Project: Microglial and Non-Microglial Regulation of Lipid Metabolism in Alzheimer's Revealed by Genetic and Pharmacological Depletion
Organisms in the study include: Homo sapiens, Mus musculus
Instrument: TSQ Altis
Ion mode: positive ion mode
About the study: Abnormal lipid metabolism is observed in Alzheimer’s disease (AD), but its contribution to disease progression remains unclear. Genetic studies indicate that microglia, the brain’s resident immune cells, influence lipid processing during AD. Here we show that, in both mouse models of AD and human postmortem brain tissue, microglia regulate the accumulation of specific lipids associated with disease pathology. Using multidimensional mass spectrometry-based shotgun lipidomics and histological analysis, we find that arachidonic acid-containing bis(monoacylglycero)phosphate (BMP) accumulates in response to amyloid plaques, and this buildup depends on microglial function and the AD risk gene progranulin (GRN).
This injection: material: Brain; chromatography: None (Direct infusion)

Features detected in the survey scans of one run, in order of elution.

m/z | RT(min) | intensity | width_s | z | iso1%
785.5 | 0.79 | 1.1e6 | 6 | - | -
609.3 | 0.79 | 8.3e5 | 21 | - | -
655.8 | 0.79 | 7.1e5 | 6 | - | -
641.7 | 0.79 | 6.8e5 | 6 | - | -
604.1 | 0.79 | 6.1e5 | 7 | - | -
869.8 | 0.79 | 5.4e5 | 271 | - | -
868.2 | 0.79 | 4.8e5 | 11 | - | -
690.0 | 0.79 | 4.8e5 | 6 | - | -
786.5 | 0.80 | 1.1e6 | 7 | - | -
598.3 | 0.80 | 6.9e5 | 20 | - | -
567.5 | 0.80 | 6.5e5 | 3 | - | -
556.3 | 0.80 | 5.9e5 | 21 | - | -
778.8 | 0.80 | 5.1e5 | 8 | - | -
822.3 | 0.80 | 4.9e5 | 5 | - | -
902.5 | 0.80 | 4.6e5 | 5 | - | -
515.3 | 0.81 | 1.8e6 | 16 | 1 | 47
632.5 | 0.81 | 1.1e6 | 4 | - | -
590.4 | 0.81 | 8.2e5 | 24 | - | -
514.3 | 0.81 | 6.9e5 | 24 | - | -
606.9 | 0.81 | 6.6e5 | 10 | - | -
811.0 | 0.81 | 5.7e5 | 8 | - | -
577.9 | 0.82 | 6.8e5 | 5 | - | -
627.8 | 0.82 | 5.6e5 | 5 | - | -
876.6 | 0.82 | 5.0e5 | 260 | - | -
927.4 | 0.82 | 4.9e5 | 10 | - | -
603.3 | 0.83 | 8.0e5 | 22 | - | -
581.3 | 0.83 | 8.0e5 | 11 | - | -
854.6 | 0.83 | 5.9e5 | 22 | - | -
833.9 | 0.83 | 5.1e5 | 9 | - | -
842.2 | 0.83 | 5.0e5 | 3 | - | -
637.7 | 0.83 | 4.9e5 | 5 | - | -
734.1 | 0.83 | 4.8e5 | 7 | - | -
936.5 | 0.84 | 5.4e5 | 258 | - | -
576.8 | 0.84 | 5.1e5 | 4 | - | -
582.6 | 0.84 | 5.0e5 | 8 | - | -
917.9 | 0.84 | 4.8e5 | 11 | - | -
711.1 | 0.84 | 8.3e5 | 4 | - | -
903.6 | 0.84 | 7.8e5 | 287 | - | -
575.5 | 0.84 | 6.2e5 | 6 | - | -
886.2 | 0.84 | 5.5e5 | 6 | - | -
574.4 | 0.85 | 7.7e5 | 19 | - | -
637.0 | 0.85 | 7.5e5 | 262 | - | -
557.7 | 0.85 | 5.7e5 | 3 | - | -
866.7 | 0.85 | 4.8e5 | 18 | - | -
942.8 | 0.86 | 6.4e5 | 253 | - | -
672.8 | 0.86 | 5.9e5 | 16 | - | -
731.5 | 0.86 | 5.8e5 | 14 | - | -
642.3 | 0.86 | 5.8e5 | 4 | - | -
909.6 | 0.86 | 5.4e5 | 14 | - | -
743.9 | 0.86 | 4.7e5 | 3 | - | -
685.5 | 0.87 | 1.4e6 | 8 | - | -
596.6 | 0.87 | 7.0e5 | 10 | - | -
852.3 | 0.87 | 6.9e5 | 6 | - | -
848.2 | 0.87 | 6.0e5 | 4 | 1 | 55
751.2 | 0.87 | 5.8e5 | 4 | - | -
564.2 | 0.87 | 5.6e5 | 38 | - | -
855.3 | 0.87 | 5.5e5 | 5 | - | -
763.0 | 0.87 | 5.2e5 | 4 | - | -
654.8 | 0.87 | 4.6e5 | 11 | - | -
935.8 | 0.87 | 4.6e5 | 10 | - | -
754.4 | 0.88 | 9.0e5 | 257 | - | -
836.3 | 0.88 | 7.3e5 | 15 | - | -
837.6 | 0.88 | 6.3e5 | 267 | - | -
548.7 | 0.88 | 6.2e5 | 8 | - | -
747.1 | 0.88 | 5.9e5 | 6 | - | -
801.1 | 0.88 | 5.9e5 | 8 | - | -
576.3 | 0.88 | 5.3e5 | 17 | - | -
984.6 | 0.88 | 4.8e5 | 9 | - | -
900.6 | 0.88 | 4.7e5 | 280 | - | -
877.4 | 0.88 | 4.7e5 | 302 | - | -
579.8 | 0.88 | 4.7e5 | 4 | - | -
686.1 | 0.88 | 4.6e5 | 6 | - | -
599.4 | 0.89 | 1.9e6 | 38 | - | -
600.5 | 0.89 | 1.6e6 | 7 | - | -
677.4 | 0.89 | 1.5e6 | 13 | - | -
678.5 | 0.89 | 1.3e6 | 3 | - | -
601.4 | 0.89 | 1.3e6 | 279 | - | -
712.4 | 0.89 | 7.1e5 | 269 | - | -
604.5 | 0.89 | 6.4e5 | 264 | - | -
885.8 | 0.89 | 6.1e5 | 13 | 1 | 90
699.0 | 0.89 | 4.8e5 | 4 | - | -
889.4 | 0.89 | 4.8e5 | 251 | - | -
585.4 | 0.90 | 2.5e6 | 28 | - | -
584.0 | 0.90 | 6.1e5 | 4 | - | -
621.1 | 0.90 | 5.2e5 | 10 | - | -
640.9 | 0.90 | 6.3e5 | 8 | - | -
940.7 | 0.90 | 6.2e5 | 253 | 1 | 87
938.4 | 0.90 | 5.9e5 | 271 | - | -
939.3 | 0.90 | 5.8e5 | 252 | 1 | 65
613.9 | 0.90 | 5.2e5 | 6 | - | -
831.3 | 0.90 | 4.9e5 | 12 | - | -
961.9 | 0.90 | 4.7e5 | 258 | - | -
618.5 | 0.91 | 8.6e5 | 275 | - | -
785.2 | 0.91 | 7.1e5 | 6 | - | -
747.4 | 0.91 | 6.0e5 | 269 | - | -
646.5 | 0.91 | 5.7e5 | 261 | - | -
727.3 | 0.91 | 5.5e5 | 251 | - | -
989.7 | 0.91 | 5.4e5 | 253 | - | -
536.4 | 0.91 | 5.1e5 | 18 | - | -
664.4 | 0.91 | 5.1e5 | 253 | - | -
986.6 | 0.91 | 5.0e5 | 6 | - | -
754.7 | 0.91 | 4.8e5 | 4 | - | -
522.8 | 0.92 | 8.5e5 | 5 | - | -
605.5 | 0.92 | 7.8e5 | 251 | - | -
593.4 | 0.92 | 7.1e5 | 7 | - | -
519.4 | 0.92 | 6.8e5 | 13 | - | -
873.6 | 0.92 | 6.4e5 | 280 | - | -
551.5 | 0.92 | 6.2e5 | 4 | - | -
583.1 | 0.92 | 5.9e5 | 5 | - | -
841.0 | 0.92 | 5.8e5 | 4 | - | -
966.8 | 0.92 | 5.7e5 | 16 | - | -
638.5 | 0.92 | 5.6e5 | 6 | - | -
624.5 | 0.92 | 5.5e5 | 254 | - | -
867.3 | 0.92 | 5.2e5 | 254 | - | -
699.9 | 0.92 | 5.1e5 | 11 | - | -
870.5 | 0.92 | 5.1e5 | 257 | - | -
711.5 | 0.93 | 1.1e6 | 270 | - | -
561.0 | 0.93 | 7.5e5 | 4 | - | -
822.5 | 0.93 | 6.9e5 | 261 | - | -
552.0 | 0.93 | 5.6e5 | 7 | - | -
834.0 | 0.93 | 5.2e5 | 6 | - | -
650.3 | 0.94 | 9.9e5 | 3 | - | -
653.6 | 0.94 | 7.0e5 | 10 | - | -
530.4 | 0.94 | 6.6e5 | 7 | - | -
752.7 | 0.94 | 6.1e5 | 4 | - | -
525.6 | 0.94 | 5.7e5 | 7 | - | -
659.2 | 0.94 | 5.7e5 | 250 | - | -
926.6 | 0.94 | 5.4e5 | 257 | - | -
646.8 | 0.94 | 5.3e5 | 6 | - | -
607.3 | 0.95 | 6.8e5 | 289 | - | -
901.7 | 0.95 | 6.3e5 | 262 | - | -
593.0 | 0.95 | 5.9e5 | 4 | - | -
645.0 | 0.95 | 5.0e5 | 3 | - | -
612.4 | 0.95 | 9.2e5 | 245 | - | -
567.4 | 0.95 | 8.1e5 | 5 | - | -
745.6 | 0.95 | 7.4e5 | 251 | - | -
893.5 | 0.95 | 7.1e5 | 254 | - | -
895.5 | 0.95 | 5.8e5 | 261 | - | -
616.4 | 0.95 | 5.6e5 | 258 | - | -
869.3 | 0.95 | 5.0e5 | 265 | - | -
703.8 | 0.95 | 5.0e5 | 12 | - | -
899.7 | 0.95 | 4.8e5 | 277 | - | -
892.6 | 0.95 | 4.8e5 | 282 | - | -
880.1 | 0.95 | 4.8e5 | 254 | - | -
603.4 | 0.96 | 8.0e5 | 269 | - | -
675.3 | 0.96 | 6.5e5 | 272 | - | -
730.8 | 0.96 | 6.4e5 | 254 | - | -
903.3 | 0.96 | 6.2e5 | 255 | - | -
840.0 | 0.96 | 6.2e5 | 4 | - | -
554.5 | 0.96 | 5.8e5 | 7 | - | -
702.5 | 0.96 | 5.7e5 | 22 | - | -
527.4 | 0.96 | 5.7e5 | 4 | - | -
532.5 | 0.96 | 5.1e5 | 9 | - | -
935.6 | 0.96 | 4.9e5 | 256 | - | -
698.7 | 0.96 | 4.6e5 | 248 | - | -
672.5 | 0.97 | 1.1e6 | 3 | - | -
673.4 | 0.97 | 8.7e5 | 247 | - | -
874.2 | 0.97 | 6.4e5 | 15 | - | -
689.2 | 0.97 | 6.1e5 | 255 | - | -
697.2 | 0.97 | 5.8e5 | 254 | - | -
648.6 | 0.97 | 5.4e5 | 3 | - | -
668.5 | 0.97 | 5.3e5 | 280 | - | -
949.5 | 0.97 | 5.0e5 | 256 | 1 | 89
912.6 | 0.97 | 5.0e5 | 259 | - | -
955.5 | 0.97 | 4.7e5 | 281 | - | -
709.4 | 0.97 | 4.7e5 | 247 | - | -
522.3 | 0.97 | 4.7e5 | 5 | - | -
801.6 | 0.98 | 9.3e5 | 10 | - | -
566.4 | 0.98 | 8.3e5 | 22 | - | -
719.5 | 0.98 | 6.4e5 | 252 | 1 | 61
582.9 | 0.98 | 5.9e5 | 3 | - | -
756.8 | 0.98 | 5.5e5 | 245 | - | -
827.1 | 0.98 | 5.0e5 | 256 | - | -
915.3 | 0.98 | 4.8e5 | 258 | - | -
881.2 | 0.98 | 4.8e5 | 248 | - | -
747.9 | 0.98 | 4.7e5 | 251 | - | -
540.3 | 0.99 | 7.7e5 | 3 | - | -
627.8 | 0.99 | 6.9e5 | 245 | - | -
830.5 | 0.99 | 5.5e5 | 291 | - | -
621.4 | 0.99 | 5.2e5 | 255 | - | -
845.6 | 0.99 | 5.2e5 | 257 | - | -
639.7 | 0.99 | 5.1e5 | 251 | - | -
937.8 | 0.99 | 4.6e5 | 247 | - | -
611.2 | 1.00 | 9.4e5 | 248 | - | -
832.5 | 1.00 | 8.3e5 | 244 | - | -
615.2 | 1.00 | 7.6e5 | 250 | - | -
970.5 | 1.00 | 6.5e5 | 256 | 1 | 77
733.6 | 1.00 | 5.5e5 | 249 | - | -
967.7 | 1.00 | 5.2e5 | 248 | 1 | 79
985.8 | 1.00 | 5.1e5 | 262 | - | -
610.4 | 1.00 | 5.1e5 | 254 | - | -
962.8 | 1.00 | 4.9e5 | 252 | 1 | 66
860.6 | 1.00 | 4.6e5 | 268 | - | -
643.6 | 1.00 | 1.3e6 | 244 | 1 | 50
641.4 | 1.00 | 1.3e6 | 253 | - | -
642.5 | 1.00 | 1.1e6 | 245 | - | -
603.6 | 1.00 | 6.2e5 | 248 | - | -
736.7 | 1.00 | 5.8e5 | 246 | - | -
685.3 | 1.00 | 5.5e5 | 263 | - | -
717.4 | 1.00 | 5.5e5 | 290 | 1 | 74
846.5 | 1.00 | 5.4e5 | 280 | - | -
702.8 | 1.00 | 5.3e5 | 245 | - | -
667.0 | 1.00 | 5.0e5 | 257 | - | -
732.1 | 1.00 | 4.9e5 | 245 | - | -
996.7 | 1.00 | 4.7e5 | 250 | - | -
801.2 | 5.02 | 9.5e5 | 245 | - | -
898.6 | 5.03 | 5.4e5 | 243 | - | -
851.7 | 5.03 | 4.6e5 | 248 | - | -
684.5 | 5.04 | 1.2e6 | 244 | - | -
911.5 | 5.06 | 5.1e5 | 265 | - | -
704.5 | 5.06 | 4.6e5 | 33 | - | -
827.6 | 5.07 | 8.0e5 | 272 | - | -
704.2 | 5.07 | 6.8e5 | 255 | - | -
785.3 | 5.07 | 5.4e5 | 8 | - | -
797.3 | 5.08 | 6.9e5 | 9 | - | -
928.5 | 5.08 | 5.5e5 | 23 | - | -
643.0 | 5.10 | 5.8e5 | 13 | - | -
896.4 | 5.11 | 5.6e5 | 10 | - | -
780.5 | 5.12 | 1.7e6 | 258 | - | -
601.3 | 5.12 | 6.2e5 | 16 | - | -
663.4 | 5.14 | 8.3e5 | 6 | - | -
902.6 | 5.14 | 6.2e5 | 4 | - | -
662.7 | 5.14 | 5.1e5 | 6 | - | -
753.2 | 5.15 | 7.5e5 | 251 | - | -
630.9 | 5.15 | 5.6e5 | 10 | - | -
758.3 | 5.16 | 6.4e5 | 2 | - | -
802.8 | 5.16 | 5.2e5 | 6 | - | -
852.4 | 5.18 | 6.1e5 | 13 | - | -
851.3 | 5.18 | 6.0e5 | 5 | - | -
661.6 | 5.18 | 5.6e5 | 5 | - | -
667.4 | 5.18 | 5.2e5 | 22 | - | -
641.8 | 5.18 | 4.7e5 | 22 | - | -
805.6 | 5.19 | 9.8e5 | 6 | - | -
952.6 | 5.19 | 6.8e5 | 17 | - | -
637.5 | 5.19 | 5.2e5 | 9 | - | -
753.5 | 5.20 | 8.3e5 | 288 | - | -
838.4 | 5.20 | 6.3e5 | 25 | - | -
722.8 | 5.20 | 5.0e5 | 7 | - | -
880.5 | 5.20 | 4.8e5 | 45 | - | -
749.3 | 5.20 | 4.7e5 | 11 | - | -
672.9 | 5.20 | 4.6e5 | 18 | - | -
651.4 | 5.23 | 7.4e5 | 6 | - | -
780.1 | 5.23 | 6.7e5 | 9 | - | -
824.5 | 5.23 | 5.6e5 | 273 | - | -
833.6 | 5.26 | 9.3e5 | 6 | - | -
624.9 | 5.26 | 5.5e5 | 14 | - | -
966.6 | 5.26 | 4.9e5 | 23 | - | -
835.6 | 5.27 | 1.0e6 | 6 | - | -
754.9 | 5.27 | 5.6e5 | 6 | - | -
624.2 | 5.28 | 8.3e5 | 13 | - | -
647.1 | 5.28 | 5.6e5 | 15 | - | -
746.7 | 5.30 | 5.6e5 | 34 | - | -
761.9 | 5.31 | 6.6e5 | 6 | - | -
870.6 | 5.32 | 6.7e5 | 4 | 1 | 84
757.5 | 5.34 | 9.2e5 | 9 | - | -
642.6 | 5.34 | 6.0e5 | 16 | - | -
645.3 | 5.34 | 4.9e5 | 21 | - | -
637.5 | 5.34 | 4.8e5 | 10 | - | -
729.4 | 5.34 | 4.6e5 | 3 | - | -
960.6 | 5.35 | 5.0e5 | 20 | - | -
652.4 | 5.38 | 1.3e6 | 5 | - | -
842.6 | 5.38 | 7.1e5 | 34 | - | -
749.6 | 5.38 | 5.1e5 | 34 | - | -
657.1 | 5.38 | 4.7e5 | 13 | - | -
897.7 | 5.39 | 6.4e5 | 10 | - | -
707.4 | 5.39 | 5.8e5 | 79 | - | -
747.9 | 5.40 | 4.9e5 | 42 | - | -
650.5 | 5.42 | 6.2e5 | 5 | - | -
773.5 | 5.42 | 5.4e5 | 14 | - | -
641.5 | 5.43 | 1.2e6 | 5 | - | -
633.3 | 5.44 | 7.5e5 | 5 | - | -
751.5 | 5.44 | 5.3e5 | 38 | - | -
779.5 | 5.46 | 1.0e6 | 16 | - | -
605.4 | 5.46 | 8.5e5 | 6 | - | -
973.8 | 5.47 | 6.2e5 | 16 | 1 | 66
915.4 | 5.47 | 4.7e5 | 13 | 1 | 72
828.3 | 5.48 | 9.2e5 | 3 | - | -
938.5 | 5.50 | 5.4e5 | 10 | - | -
823.5 | 5.50 | 4.9e5 | 23 | - | -
820.8 | 5.51 | 7.3e5 | 6 | - | -
613.3 | 5.51 | 5.6e5 | 30 | - | -
996.6 | 5.51 | 4.8e5 | 15 | 1 | 91
662.5 | 5.51 | 4.8e5 | 30 | - | -
676.9 | 5.51 | 4.6e5 | 10 | - | -
777.5 | 5.52 | 1.0e6 | 13 | - | -
658.5 | 5.52 | 6.0e5 | 14 | - | -
645.3 | 5.52 | 5.7e5 | 7 | - | -
711.4 | 5.54 | 1.5e6 | 278 | - | -
601.5 | 5.54 | 1.4e6 | 5 | 1 | 55
920.6 | 5.54 | 6.1e5 | 6 | 1 | 56
850.8 | 5.54 | 5.2e5 | 6 | - | -
648.6 | 5.54 | 4.8e5 | 20 | - | -
714.5 | 5.55 | 8.0e5 | 3 | - | -
716.5 | 5.55 | 4.7e5 | 14 | - | -
746.3 | 5.55 | 4.6e5 | 10 | - | -
761.7 | 5.56 | 5.4e5 | 18 | - | -
645.6 | 5.56 | 5.0e5 | 38 | - | -
631.8 | 5.58 | 6.7e5 | 8 | - | -
698.7 | 5.58 | 6.0e5 | 16 | - | -
675.1 | 5.58 | 4.9e5 | 12 | - | -
639.2 | 5.59 | 8.4e5 | 4 | - | -
712.5 | 5.59 | 6.9e5 | 39 | - | -
640.2 | 5.59 | 6.9e5 | 6 | - | -
758.2 | 5.59 | 6.1e5 | 3 | - | -
726.6 | 5.59 | 4.8e5 | 29 | - | -
676.4 | 5.60 | 7.3e5 | 5 | - | -
806.3 | 5.60 | 6.3e5 | 7 | - | -
884.3 | 5.60 | 5.3e5 | 18 | - | -
618.4 | 5.62 | 5.5e5 | 74 | - | -
612.4 | 5.63 | 6.1e5 | 11 | - | -
811.5 | 5.63 | 5.7e5 | 291 | - | -
702.5 | 5.63 | 5.4e5 | 42 | - | -
609.2 | 5.64 | 7.9e5 | 9 | - | -
607.4 | 5.64 | 6.6e5 | 30 | - | -
699.5 | 5.66 | 9.3e5 | 17 | - | -
953.7 | 5.66 | 5.1e5 | 5 | - | -
809.6 | 5.67 | 9.9e5 | 9 | - | -
664.4 | 5.67 | 5.9e5 | 6 | - | -
719.5 | 5.67 | 5.1e5 | 19 | - | -
928.0 | 5.67 | 4.8e5 | 7 | - | -
858.5 | 5.67 | 4.8e5 | 60 | - | -
627.5 | 5.68 | 1.3e6 | 6 | - | -
723.5 | 5.68 | 8.2e5 | 67 | - | -
801.7 | 5.68 | 6.5e5 | 8 | - | -
859.5 | 5.68 | 6.0e5 | 12 | - | -
903.2 | 5.68 | 5.3e5 | 18 | - | -
685.3 | 5.68 | 4.9e5 | 31 | - | -
653.5 | 5.70 | 7.2e5 | 35 | - | -
864.2 | 5.70 | 5.5e5 | 3 | - | -
660.6 | 5.71 | 9.3e5 | 8 | - | -
853.4 | 5.71 | 6.5e5 | 28 | - | -
641.8 | 5.72 | 1.2e6 | 3 | - | -
756.5 | 5.72 | 1.2e6 | 42 | - | -
931.8 | 5.72 | 6.8e5 | 14 | 1 | 65
843.5 | 5.72 | 6.4e5 | 331 | - | -
711.1 | 5.74 | 8.7e5 | 6 | - | -
733.5 | 5.74 | 7.7e5 | 24 | - | -
895.6 | 5.74 | 5.8e5 | 19 | - | -
722.0 | 5.76 | 4.9e5 | 7 | - | -
927.1 | 5.76 | 4.7e5 | 10 | - | -
757.5 | 5.80 | 8.0e5 | 14 | - | -
850.8 | 5.82 | 4.8e5 | 14 | 1 | 64
623.4 | 5.83 | 7.6e5 | 5 | - | -
624.9 | 5.85 | 5.7e5 | 18 | - | -
746.5 | 5.85 | 5.2e5 | 7 | - | -
634.5 | 5.85 | 5.0e5 | 65 | - | -
621.9 | 5.85 | 4.7e5 | 27 | - | -
674.0 | 5.85 | 4.6e5 | 46 | - | -
718.4 | 5.86 | 5.7e5 | 34 | - | -
655.8 | 5.87 | 4.9e5 | 14 | - | -
625.7 | 5.87 | 4.7e5 | 19 | - | -
756.9 | 5.89 | 4.9e5 | 8 | - | -
636.4 | 5.90 | 6.3e5 | 27 | - | -
653.2 | 5.90 | 6.3e5 | 13 | - | -
877.3 | 5.90 | 5.8e5 | 17 | - | -
839.3 | 5.90 | 5.7e5 | 35 | - | -
668.4 | 5.93 | 6.3e5 | 15 | - | -
826.6 | 5.95 | 4.8e5 | 30 | - | -
637.4 | 5.97 | 1.0e6 | 4 | - | -
631.2 | 5.97 | 5.9e5 | 10 | - | -
606.4 | 5.97 | 5.2e5 | 10 | - | -
609.1 | 5.98 | 6.5e5 | 23 | - | -
734.3 | 5.98 | 5.8e5 | 7 | - | -
752.5 | 5.99 | 7.1e5 | 310 | - | -
647.1 | 5.99 | 6.7e5 | 8 | - | -
878.4 | 5.99 | 5.3e5 | 18 | - | -
854.3 | 5.99 | 4.9e5 | 11 | - | -
985.6 | 5.99 | 4.7e5 | 13 | - | -
894.4 | 6.02 | 5.2e5 | 12 | 1 | 64
667.3 | 6.02 | 4.8e5 | 32 | - | -
643.5 | 6.03 | 1.1e6 | 5 | - | -
737.5 | 6.05 | 1.7e6 | 334 | - | -
841.6 | 6.05 | 1.0e6 | 59 | - | -
699.3 | 6.05 | 5.2e5 | 47 | - | -
779.5 | 6.06 | 6.9e5 | 51 | - | -
625.0 | 6.06 | 6.4e5 | 20 | - | -
663.0 | 6.06 | 5.6e5 | 13 | - | -
665.6 | 6.06 | 5.6e5 | 26 | - | -
641.2 | 6.06 | 5.1e5 | 15 | - | -
615.1 | 6.06 | 4.9e5 | 10 | - | -
743.6 | 6.06 | 4.8e5 | 9 | - | -
635.4 | 6.06 | 4.8e5 | 38 | - | -
872.8 | 6.06 | 4.8e5 | 12 | - | -
686.5 | 6.07 | 7.0e5 | 9 | - | -
687.6 | 6.07 | 6.7e5 | 6 | - | -
675.1 | 6.07 | 5.2e5 | 13 | - | -
640.5 | 6.07 | 4.6e5 | 10 | - | -
617.4 | 6.10 | 8.2e5 | 45 | - | -
712.2 | 6.10 | 7.2e5 | 26 | - | -
903.2 | 6.10 | 7.0e5 | 9 | - | -
615.5 | 6.10 | 5.9e5 | 12 | - | -
841.2 | 6.10 | 5.2e5 | 14 | - | -
677.0 | 6.10 | 5.0e5 | 15 | - | -
624.5 | 6.11 | 5.5e5 | 11 | - | -
638.4 | 6.11 | 5.2e5 | 7 | - | -
887.5 | 6.13 | 6.4e5 | 6 | - | -
733.1 | 6.13 | 5.5e5 | 6 | - | -
645.2 | 6.13 | 5.5e5 | 43 | - | -
612.5 | 6.13 | 5.3e5 | 7 | - | -
734.5 | 6.14 | 6.6e5 | 47 | - | -
